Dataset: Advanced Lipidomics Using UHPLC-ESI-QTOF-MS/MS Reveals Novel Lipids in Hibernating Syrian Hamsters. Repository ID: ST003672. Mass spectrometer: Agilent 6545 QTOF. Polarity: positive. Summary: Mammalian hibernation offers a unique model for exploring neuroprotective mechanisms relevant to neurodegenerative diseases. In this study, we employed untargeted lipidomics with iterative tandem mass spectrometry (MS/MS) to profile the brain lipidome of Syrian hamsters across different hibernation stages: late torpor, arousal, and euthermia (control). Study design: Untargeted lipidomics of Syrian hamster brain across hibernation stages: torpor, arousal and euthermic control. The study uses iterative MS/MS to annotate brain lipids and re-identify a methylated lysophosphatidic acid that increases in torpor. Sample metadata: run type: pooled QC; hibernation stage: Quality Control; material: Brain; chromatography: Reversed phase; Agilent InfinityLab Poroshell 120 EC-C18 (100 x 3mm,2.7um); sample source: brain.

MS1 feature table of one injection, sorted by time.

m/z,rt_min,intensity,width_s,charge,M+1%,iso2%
688.520,17.72,1.3e3,342,-,-,-
117.147,17.74,7.5e2,129,-,-,-
509.020,17.76,9.5e2,308,-,-,-
399.023,17.79,1.1e3,57,-,-,-
126.111,17.81,2.9e3,364,-,-,-
372.321,17.81,9.6e2,127,-,-,-
575.028,17.81,9.2e2,305,-,-,-
436.999,17.86,1.7e3,312,-,-,-
477.368,17.86,8.2e2,311,-,-,-
284.331,17.87,3.8e3,422,-,-,-
366.996,17.89,1.0e3,83,-,-,-
977.921,17.91,1.5e3,12,1,82,27
239.022,17.91,9.5e2,322,-,-,-
284.993,17.92,2.1e3,311,-,-,-
389.259,17.92,9.7e2,80,-,-,-
562.992,17.94,1.8e3,321,-,-,-
230.248,17.94,1.2e3,342,-,-,-
186.995,17.96,2.8e3,360,-,-,-
546.997,17.96,2.2e3,311,-,-,-
405.009,17.96,2.1e3,100,-,-,-
421.004,17.96,1.9e3,309,-,-,-
351.001,17.96,1.6e3,53,-,-,-
670.988,17.96,1.5e3,49,-,-,-
768.986,17.96,1.3e3,203,-,-,-
686.982,17.96,1.1e3,227,-,-,-
365.106,17.96,1.0e3,7,-,-,-
588.985,17.96,9.6e2,287,-,-,-
184.979,17.96,8.7e2,13,-,-,-
448.999,17.97,2.8e3,229,-,-,-
531.002,17.97,2.6e3,61,-,-,-
433.004,17.97,2.4e3,5,-,-,-
515.007,17.97,1.8e3,5,-,-,-
572.990,17.97,1.8e3,11,-,-,-
556.996,17.97,1.7e3,6,-,-,-
654.994,17.97,1.6e3,5,-,-,-
392.990,17.97,1.5e3,16,-,-,-
752.991,17.97,1.3e3,14,-,-,-
736.996,17.97,1.0e3,8,-,-,-
638.998,17.97,9.2e2,5,-,-,-
490.987,17.97,9.0e2,6,-,-,-
477.031,17.97,7.4e2,200,-,-,-
228.984,17.99,2.7e3,27,-,-,-
242.977,17.99,1.3e3,6,-,-,-
352.975,17.99,1.2e3,4,-,-,-
270.970,17.99,9.5e2,7,-,-,-
569.433,17.99,8.0e2,4,-,-,-
474.993,17.99,7.7e2,9,-,-,-
188.968,18.01,1.7e3,5,-,-,-
872.637,18.01,1.3e3,5,1,56,-
413.266,18.01,8.1e2,154,-,-,-
214.982,18.01,7.3e2,17,-,-,-
844.605,18.02,5.3e3,6,1,53,-
818.590,18.02,3.6e3,6,1,55,23
103.956,18.02,1.7e3,10,-,-,-
206.909,18.02,1.3e3,6,-,-,-
868.603,18.02,9.5e2,7,-,-,-
832.604,18.02,9.3e2,6,1,49,-
246.924,18.02,9.2e2,5,-,-,-
840.572,18.02,9.1e2,6,-,-,-
395.411,18.02,9.1e2,5,-,-,-
105.954,18.02,8.5e2,8,-,-,-
866.587,18.02,7.8e2,6,1,75,-
858.621,18.02,7.7e2,5,1,55,-
164.921,18.04,6.4e3,6,-,-,-
108.904,18.04,4.3e3,7,-,-,-
215.223,18.04,1.9e3,6,-,-,-
203.223,18.04,1.4e3,6,-,-,-
248.897,18.04,1.4e3,7,-,-,-
306.853,18.04,1.2e3,4,-,-,-
146.165,18.04,1.0e3,7,-,-,-
149.931,18.04,9.5e2,8,-,-,-
790.559,18.04,9.4e2,8,1,50,-
290.885,18.04,7.8e2,10,-,-,-
330.900,18.04,7.6e2,5,-,-,-
147.931,18.04,7.5e2,7,-,-,-
106.905,18.06,4.1e3,8,-,-,-
129.139,18.06,1.0e3,6,-,-,-
227.223,18.11,1.1e3,13,-,-,-
760.584,18.12,1.9e3,12,1,56,-
157.108,18.16,9.4e2,9,-,-,-
104.107,18.27,1.8e3,7,-,-,-
132.077,18.29,8.7e2,13,-,-,-
